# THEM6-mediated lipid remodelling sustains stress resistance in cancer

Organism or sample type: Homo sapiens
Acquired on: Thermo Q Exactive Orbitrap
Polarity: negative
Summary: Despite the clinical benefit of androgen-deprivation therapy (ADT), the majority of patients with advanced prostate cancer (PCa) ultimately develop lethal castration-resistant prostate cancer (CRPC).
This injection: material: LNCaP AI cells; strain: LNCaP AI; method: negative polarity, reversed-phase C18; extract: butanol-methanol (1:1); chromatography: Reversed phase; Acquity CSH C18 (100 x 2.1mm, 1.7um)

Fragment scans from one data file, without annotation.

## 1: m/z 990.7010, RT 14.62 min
{"peaks": [[96.970, 66], [176.937, 28], [194.946, 30], [216.930, 20], [544.758, 33], [545.949, 18], [562.769, 33], [580.774, 34], [598.787, 100], [602.949, 17]]}

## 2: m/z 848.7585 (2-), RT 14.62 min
{"peaks": [[154.186, 3], [154.843, 3], [165.640, 3], [176.936, 16], [194.947, 37], [206.396, 3], [216.929, 5], [217.373, 3], [237.250, 4], [336.885, 4], [378.771, 3], [420.824, 23], [438.837, 31], [456.847, 100], [479.809, 4], [540.063, 5], [554.824, 23], [580.786, 5], [620.771, 8], [700.724, 6], [718.752, 39], [816.729, 19], [869.207, 5], [913.446, 4], [914.710, 6]]}

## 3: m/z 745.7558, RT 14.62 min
{"peaks": [[54.922, 10], [70.097, 9], [78.959, 24], [83.996, 11], [90.955, 9], [96.970, 100], [133.152, 12], [198.918, 22], [216.928, 18], [306.846, 15], [740.882, 11]]}

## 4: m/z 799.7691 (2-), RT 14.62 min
{"peaks": [[117.675, 6], [169.634, 7], [176.936, 52], [182.648, 9], [194.946, 100], [216.928, 14], [250.628, 9], [260.780, 8], [262.261, 9], [313.928, 9], [314.909, 17], [620.767, 22], [700.738, 20], [718.745, 70], [772.762, 12], [796.746, 13], [816.723, 85]]}

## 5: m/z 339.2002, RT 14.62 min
{"peaks": [[96.909, 2], [96.969, 4], [106.934, 2], [200.922, 2], [302.872, 3], [313.750, 2], [339.200, 100]]}

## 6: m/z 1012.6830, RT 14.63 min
{"peaks": [[96.970, 95], [146.989, 46], [195.004, 46], [216.929, 57], [396.863, 54], [566.737, 100], [620.772, 88], [662.757, 56], [682.725, 68], [718.746, 89]]}

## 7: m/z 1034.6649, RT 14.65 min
{"peaks": [[96.970, 100], [145.933, 55], [207.842, 66], [239.123, 65], [740.734, 77]]}

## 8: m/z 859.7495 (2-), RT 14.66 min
{"peaks": [[163.315, 7], [176.936, 36], [179.156, 7], [194.947, 87], [342.774, 8], [371.043, 9], [704.708, 13], [722.720, 37], [740.728, 38], [838.711, 100], [936.689, 41], [1275.129, 14]]}

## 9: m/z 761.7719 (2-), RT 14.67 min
{"peaks": [[109.910, 9], [130.952, 8], [131.576, 10], [176.936, 81], [194.946, 100], [216.928, 13], [335.691, 10], [366.402, 10], [583.358, 12], [633.458, 10], [668.683, 12], [686.702, 33], [704.708, 16], [722.726, 20], [740.728, 45], [790.136, 10], [838.708, 54], [1430.542, 11]]}

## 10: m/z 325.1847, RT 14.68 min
{"peaks": [[183.012, 1], [325.185, 100]]}

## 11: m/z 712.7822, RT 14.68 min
{"peaks": [[56.904, 6], [78.959, 11], [78.984, 6], [88.104, 7], [96.970, 100], [176.936, 38], [193.882, 6], [194.947, 51], [216.928, 10], [334.878, 6], [343.861, 6], [533.065, 7]]}

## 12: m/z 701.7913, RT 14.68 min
{"peaks": [[78.959, 9], [96.969, 100], [176.936, 54], [194.946, 83], [198.917, 11], [278.787, 11]]}

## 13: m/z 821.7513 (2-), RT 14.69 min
{"peaks": [[142.022, 8], [155.855, 12], [173.151, 10], [173.733, 10], [176.936, 32], [194.947, 100], [198.918, 23], [216.928, 26], [350.564, 11], [355.301, 13], [409.141, 14], [446.367, 14], [453.772, 13], [499.245, 12], [693.061, 15], [708.679, 25], [744.702, 24], [762.714, 23], [792.693, 15], [860.688, 80], [958.665, 83], [1040.320, 18], [1214.638, 17], [1255.855, 17]]}

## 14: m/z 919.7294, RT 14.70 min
{"peaks": [[96.970, 71], [176.936, 65], [194.947, 100], [199.119, 12], [264.229, 14], [414.391, 17], [741.613, 65]]}

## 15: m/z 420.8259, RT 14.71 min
{"peaks": [[67.049, 13], [78.959, 15], [80.965, 100], [302.277, 18]]}

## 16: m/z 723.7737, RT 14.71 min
{"peaks": [[52.934, 8], [78.959, 18], [96.970, 100], [97.017, 10], [142.939, 13], [176.937, 66], [194.947, 76], [216.928, 25], [387.885, 13], [455.243, 13], [558.500, 13], [643.580, 13]]}

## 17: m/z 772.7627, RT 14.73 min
{"peaks": [[58.920, 5], [78.959, 9], [96.970, 54], [176.936, 31], [194.946, 30], [198.917, 9], [216.928, 11], [340.863, 7], [420.828, 9], [424.795, 52], [442.808, 100], [459.481, 7], [460.818, 78], [478.828, 85], [522.778, 12], [540.782, 8], [558.799, 11], [576.809, 24], [670.827, 7], [717.587, 7]]}

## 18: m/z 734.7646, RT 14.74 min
{"peaks": [[78.959, 15], [96.970, 100], [176.936, 46], [194.946, 14], [198.918, 36], [216.930, 13], [218.189, 11], [261.756, 12], [297.737, 10], [622.083, 11]]}

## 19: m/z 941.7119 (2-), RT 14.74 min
{"peaks": [[146.498, 32], [161.196, 33], [176.936, 52], [194.946, 99], [198.918, 54], [216.882, 40], [216.929, 56], [264.246, 34], [381.251, 41], [385.927, 45], [401.018, 51], [482.298, 56], [585.446, 51], [598.786, 100], [638.770, 67], [770.231, 48], [930.624, 69], [1067.878, 62], [1173.416, 59], [1643.462, 65]]}

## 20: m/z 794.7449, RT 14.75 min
{"peaks": [[78.959, 12], [96.970, 83], [176.936, 15], [190.235, 11], [194.946, 16], [198.918, 26], [216.929, 18], [414.874, 13], [464.791, 57], [482.796, 15], [526.742, 93], [544.750, 100], [562.768, 24], [580.775, 21], [598.787, 26]]}

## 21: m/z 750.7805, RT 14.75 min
{"peaks": [[78.959, 11], [96.969, 39], [176.936, 32], [194.946, 57], [198.917, 6], [216.928, 28], [218.941, 5], [279.860, 5], [318.877, 18], [336.885, 8], [402.814, 11], [420.826, 49], [438.837, 47], [456.846, 100], [525.599, 5], [598.395, 5]]}

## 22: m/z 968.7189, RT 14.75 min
{"peaks": [[69.928, 15], [78.959, 23], [87.869, 17], [96.970, 32], [101.070, 17], [163.824, 17], [176.936, 38], [194.946, 76], [327.322, 17], [460.816, 35], [478.832, 28], [576.804, 100], [707.197, 19]]}

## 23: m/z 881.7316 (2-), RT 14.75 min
{"peaks": [[122.303, 13], [133.094, 13], [176.936, 100], [194.947, 99], [198.918, 33], [216.928, 39], [239.164, 21], [390.401, 22], [578.162, 24], [587.796, 34], [846.644, 30], [980.655, 82], [1078.637, 47]]}

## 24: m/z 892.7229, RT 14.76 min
{"peaks": [[78.959, 13], [96.970, 77], [194.946, 17], [198.918, 17], [216.928, 17], [526.743, 29], [544.758, 50], [562.769, 26], [580.778, 76], [598.791, 100]]}

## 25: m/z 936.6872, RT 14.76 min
{"peaks": [[78.959, 56], [96.970, 100], [216.231, 41], [218.979, 53], [415.896, 53], [540.474, 73], [668.686, 59], [686.698, 84]]}

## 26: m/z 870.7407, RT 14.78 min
{"peaks": [[65.958, 11], [96.970, 100], [96.975, 14], [176.937, 58], [194.946, 96], [205.224, 13], [205.841, 14], [251.318, 14], [424.938, 14], [442.807, 58], [460.817, 87], [478.828, 67], [486.570, 14], [576.805, 72]]}

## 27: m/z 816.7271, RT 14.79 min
{"peaks": [[60.914, 17], [96.970, 100], [112.985, 21], [115.869, 18], [125.871, 20], [262.277, 22], [338.144, 21], [362.326, 22], [393.761, 30], [548.726, 27], [584.749, 29]]}

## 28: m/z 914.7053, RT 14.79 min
{"peaks": [[96.970, 100], [147.992, 22], [182.910, 24], [198.917, 23], [203.002, 22], [216.929, 26], [548.725, 25], [566.738, 80], [584.750, 41], [589.821, 22], [602.757, 45], [620.771, 83], [664.717, 25], [682.727, 32]]}

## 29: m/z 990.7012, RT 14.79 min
{"peaks": [[82.081, 12], [96.970, 59], [198.919, 21], [287.012, 15], [375.043, 15], [389.134, 16], [544.756, 30], [562.763, 24], [580.778, 27], [598.790, 100], [709.674, 16], [736.588, 20]]}

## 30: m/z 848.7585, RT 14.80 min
{"peaks": [[78.958, 14], [96.970, 35], [194.946, 100], [216.929, 26], [420.825, 28], [438.834, 19], [456.847, 78]]}

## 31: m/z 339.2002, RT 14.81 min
{"peaks": [[56.021, 2], [64.971, 2], [78.959, 2], [94.076, 2], [96.970, 3], [98.974, 2], [218.933, 3], [302.871, 4], [339.200, 100]]}

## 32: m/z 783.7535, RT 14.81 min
{"peaks": [[78.959, 16], [87.085, 10], [96.969, 100], [131.057, 11], [133.850, 10], [148.939, 11], [176.937, 43], [194.947, 54], [198.919, 12], [216.928, 26], [314.657, 11], [534.663, 12]]}

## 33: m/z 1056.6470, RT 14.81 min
{"peaks": [[78.958, 84], [88.956, 73], [96.970, 97], [184.937, 67], [318.837, 100], [671.742, 80], [809.811, 91]]}

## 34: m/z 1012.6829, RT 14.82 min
{"peaks": [[78.936, 44], [96.064, 56], [96.970, 69], [399.406, 58], [566.730, 66], [584.755, 100], [620.770, 94], [685.797, 63], [718.744, 89], [900.473, 72], [1006.727, 71]]}

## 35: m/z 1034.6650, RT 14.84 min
{"peaks": [[96.970, 85], [190.873, 56], [194.946, 73], [310.759, 58], [403.493, 46], [403.793, 54], [430.865, 49], [650.663, 100], [686.703, 86], [879.335, 56]]}

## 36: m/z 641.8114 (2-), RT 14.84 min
{"peaks": [[91.324, 43], [96.970, 95], [108.043, 7], [136.916, 8], [146.964, 8], [154.751, 7], [176.936, 48], [187.142, 8], [194.947, 100], [216.929, 13], [224.070, 9], [233.768, 8], [235.707, 11], [240.728, 7], [314.905, 13], [330.020, 8], [336.888, 10], [416.634, 8], [433.898, 8], [442.806, 10], [478.829, 10], [486.769, 9], [544.757, 34], [562.767, 35], [576.799, 9], [580.777, 44], [598.788, 78], [696.762, 44], [787.405, 9], [1100.456, 8]]}

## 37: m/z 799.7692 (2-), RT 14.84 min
{"peaks": [[138.622, 9], [176.936, 59], [194.946, 100], [216.929, 23], [236.118, 11], [291.444, 13], [319.424, 17], [538.927, 18], [548.692, 15], [592.676, 15], [620.770, 22], [700.731, 24], [718.740, 32], [783.367, 18], [816.727, 74]]}

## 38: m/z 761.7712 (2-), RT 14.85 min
{"peaks": [[131.593, 9], [169.022, 9], [176.936, 83], [181.761, 10], [194.947, 100], [202.309, 9], [216.929, 19], [408.179, 12], [477.961, 9], [533.048, 11], [686.707, 17], [704.703, 22], [722.718, 45], [740.731, 40], [820.678, 12], [836.382, 11], [838.710, 81], [933.976, 12], [936.694, 12]]}

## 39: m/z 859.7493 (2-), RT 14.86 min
{"peaks": [[145.094, 7], [156.350, 7], [176.936, 25], [194.947, 100], [199.838, 7], [216.928, 11], [445.151, 11], [547.076, 12], [573.431, 10], [650.683, 13], [704.707, 14], [722.716, 43], [740.729, 43], [838.713, 68], [936.690, 47], [1183.444, 15]]}

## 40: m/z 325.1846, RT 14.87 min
{"peaks": [[55.987, 1], [63.008, 1], [107.880, 1], [168.045, 1], [183.012, 1], [318.349, 1], [325.185, 100]]}
